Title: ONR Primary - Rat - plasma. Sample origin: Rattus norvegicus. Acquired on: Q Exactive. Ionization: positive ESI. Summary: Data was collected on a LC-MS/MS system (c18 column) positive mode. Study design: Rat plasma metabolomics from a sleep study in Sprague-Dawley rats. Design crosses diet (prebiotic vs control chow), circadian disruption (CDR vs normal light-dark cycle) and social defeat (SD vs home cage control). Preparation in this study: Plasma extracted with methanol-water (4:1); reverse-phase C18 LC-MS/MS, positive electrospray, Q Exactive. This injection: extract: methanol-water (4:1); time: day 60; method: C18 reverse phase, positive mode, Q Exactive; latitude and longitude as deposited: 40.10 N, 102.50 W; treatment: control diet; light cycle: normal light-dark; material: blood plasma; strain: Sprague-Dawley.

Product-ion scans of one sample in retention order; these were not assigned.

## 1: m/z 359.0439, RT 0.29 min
• 359.0439,100
• 269.0483,55
• 199.9905,19
• 287.0587,16
• 204.0243,13
• 301.0382,13
• 132.0032,9
• 62.9822,8
• 255.0328,8
• 257.0481,7
• 134.0189,5
• 146.0187,5
• 315.0532,5
• 138.0526,4
• 226.0067,4
• 191.0402,3
• 160.0343,3
• 189.0617,2
• 178.0090,2
• 271.0638,2
• 243.0330,2
• 270.0519,2

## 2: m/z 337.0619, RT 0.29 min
• 337.0616,100
• 204.0244,30
• 132.0032,18
• 279.0559,18
• 203.0766,16
• 175.0454,9
• 138.0525,8
• 217.0561,7
• 247.0667,7
• 221.0875,6
• 146.0188,6
• 233.0509,6
• 178.0086,6
• 62.9821,4
• 164.0294,4
• 160.0345,4
• 80.9479,3
• 261.0454,3
• 221.0527,2
• 265.0639,2
• 189.0612,2
• 134.0189,2

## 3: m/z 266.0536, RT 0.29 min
• 134.0324,100
• 266.0517,88
• 150.0059,87
• 80.9480,76
• 158.9966,52
• 98.9753,51
• 116.9859,38
• 82.9450,35
• 144.9810,35
• 177.0071,35
• 162.9916,35
• 122.0714,22
• 205.0017,11
• 134.9964,5
• 195.0195,4
• 96.9219,4
• 225.0154,3
• 120.0033,3
• 84.9599,3
• 147.8114,3
• 144.0475,3
• 150.9770,2

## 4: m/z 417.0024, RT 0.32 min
• 381.0260,100
• 199.9903,28
• 255.0328,12
• 323.0196,9
• 80.9481,8
• 337.0355,5
• 191.0402,4
• 62.9822,4
• 269.0489,4
• 359.0439,4
• 135.0028,3
• 191.9309,2
• 382.0266,2
• 296.6869,2
• 412.1777,2
• 309.0407,2
• 345.9712,2
• 104.0342,2

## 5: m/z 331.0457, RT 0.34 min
• 287.0547,100
• 243.0653,70
• 225.0547,63
• 331.0478,62
• 56.9653,41
• 269.0443,39
• 305.0653,34
• 199.0755,24
• 164.0230,15
• 261.0754,14
• 217.0858,11
• 125.1072,9
• 201.0547,9
• 142.0176,9
• 144.0333,8
• 181.0651,6
• 172.0283,6
• 72.9600,6
• 231.0652,6
• 213.0544,6
• 130.0176,6
• 200.0228,6

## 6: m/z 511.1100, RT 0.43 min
• 331.0451,100
• 287.0540,49
• 305.0652,14
• 413.6652,8
• 269.0437,8
• 243.0644,7
• 349.0556,7

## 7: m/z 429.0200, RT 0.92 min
• 331.0450,100
• 287.0541,57
• 243.0655,39
• 305.0638,26
• 225.0540,13
• 91.9100,11
• 269.0443,8
• 261.0758,8
• 263.0259,7
• 199.2567,7
• 279.0886,7
• 389.2804,6
• 370.7233,6
• 206.2194,6
• 88.0586,6
• 58.0028,5

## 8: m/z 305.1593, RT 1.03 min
• 305.1601,100
• 109.0762,15
• 94.0652,13
• 144.0814,8
• 290.9283,7
• 237.9915,7
• 131.8893,6
• 71.8788,6
• 94.0240,6

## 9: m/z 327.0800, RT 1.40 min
• 247.1191,100
• 134.0473,27
• 149.0707,16
• 73.8808,3

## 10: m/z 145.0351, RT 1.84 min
• 122.0192,100
• 84.9597,15
• 97.0076,13

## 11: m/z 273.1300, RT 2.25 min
• 273.1307,100
• 58.0657,33
• 123.1170,5
• 197.1374,3
• 56.9801,2

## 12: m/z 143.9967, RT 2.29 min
• 84.9598,100
• 122.0191,66
• 120.0235,51
• 102.9702,23
• 97.0076,17
• 120.9806,9
• 102.9482,7
• 84.9378,5
• 78.9972,4
• 125.9641,4
• 121.9662,4
• 119.9505,2

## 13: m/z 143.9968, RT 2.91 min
• 122.0192,100
• 84.9598,99
• 120.0235,56
• 97.0076,27
• 102.9702,23
• 121.9660,10
• 120.9808,8
• 102.9482,6
• 78.9972,5
• 119.9511,3
• 83.9299,3
• 60.9581,2

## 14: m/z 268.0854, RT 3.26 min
• 245.0696,100
• 227.0594,56
• 263.0797,40
• 173.0957,12
• 197.0964,8
• 187.1119,7
• 94.8608,6

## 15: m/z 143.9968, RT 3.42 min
• 122.0191,100
• 84.9597,95
• 120.0236,55
• 102.9702,26
• 97.0076,25
• 121.9664,12
• 120.9805,12
• 102.9481,3
• 120.9652,3
• 78.9971,3
• 102.0128,3
• 56.9653,2
• 138.9908,2

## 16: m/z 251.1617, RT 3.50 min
• 251.1616,100
• 229.0750,7
• 237.1675,6
• 67.0674,6

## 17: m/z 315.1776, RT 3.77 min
• 315.1771,100
• 227.1179,10
• 255.1125,2
• 269.1278,2
• 182.0423,1
• 233.8816,1
• 78.0031,1
• 77.8954,1

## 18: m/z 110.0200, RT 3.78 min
• 87.0040,100
• 96.0092,17
• 67.0545,7
• 77.9988,7
• 72.9374,4

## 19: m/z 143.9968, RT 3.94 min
• 122.0191,100
• 84.9598,85
• 120.0235,47
• 97.0076,21
• 102.9701,20
• 121.9661,19
• 120.9807,8
• 88.0231,6
• 120.9649,5
• 62.9294,3
• 79.0181,3
• 60.9581,3
• 102.0128,3
• 56.9653,2
• 78.9971,2
• 102.9481,2

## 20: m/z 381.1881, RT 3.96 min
• 381.1881,100
• 112.0994,28
• 302.0187,20
• 346.0064,9
• 238.9070,5
• 173.0640,4
• 128.1366,4
• 174.9949,4
• 143.0859,4
• 97.8857,4
• 273.8356,4

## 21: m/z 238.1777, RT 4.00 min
• 238.1778,100
• 69.0450,24
• 207.8842,6
• 211.0496,5
• 51.0271,5

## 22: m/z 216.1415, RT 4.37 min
• 151.9375,100
• 216.1418,93
• 133.9273,23
• 92.9003,10
• 92.0526,9
• 176.1465,8
• 103.9990,5
• 82.0318,4

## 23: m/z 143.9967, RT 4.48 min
• 122.0191,100
• 84.9598,69
• 120.0236,40
• 121.9661,33
• 97.0076,22
• 102.9701,20
• 79.0180,9
• 120.9806,7
• 120.9648,7
• 60.9580,6
• 88.0232,5
• 62.9295,5
• 103.9554,5
• 102.9482,2
• 78.9969,2

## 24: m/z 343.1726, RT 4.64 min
• 343.1729,100
• 112.0995,47
• 297.1661,17
• 302.0197,14
• 300.0249,5
• 70.0653,5
• 90.9474,3
• 260.3109,3

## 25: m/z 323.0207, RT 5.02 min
• 149.0234,100
• 177.0543,24
• 264.9883,17
• 279.0307,10
• 266.9586,7
• 304.2281,6
• 163.1798,5
• 222.9690,5
• 312.2810,4
• 105.0432,4
• 84.0922,3

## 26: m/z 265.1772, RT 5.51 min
• 265.1773,100
• 219.8759,24
• 242.8917,18
• 138.8692,5

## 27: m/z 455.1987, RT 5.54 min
• 307.1133,100
• 101.0598,34
• 373.1464,28
• 193.1221,24
• 299.2007,8
• 309.1295,7
• 165.0909,6
• 248.0103,6

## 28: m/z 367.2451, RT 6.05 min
• 367.2453,100
• 264.9876,16
• 324.0005,14
• 259.0008,3
• 166.0435,3
• 235.2680,3

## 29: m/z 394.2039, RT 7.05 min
• 371.1881,100
• 353.1776,56
• 351.1618,15
• 372.1904,10
• 371.1439,4
• 354.1810,4
• 353.2200,3
• 369.1735,3
• 72.9375,3
• 296.8738,3
• 121.9440,3
• 211.0956,2

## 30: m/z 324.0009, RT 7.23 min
• 264.9881,100
• 212.9690,26
• 239.0089,25
• 196.9982,24
• 324.0016,22
• 198.9530,19
• 158.9587,11
• 165.0912,8
• 196.9389,8
• 195.9663,7
• 222.9553,7
• 107.0576,7
• 251.9810,6
• 291.1943,6
• 181.9505,6
• 112.9297,5
• 238.0013,5
• 282.9992,5
• 257.2990,4
• 80.9964,4
• 129.9330,4
• 58.9215,4
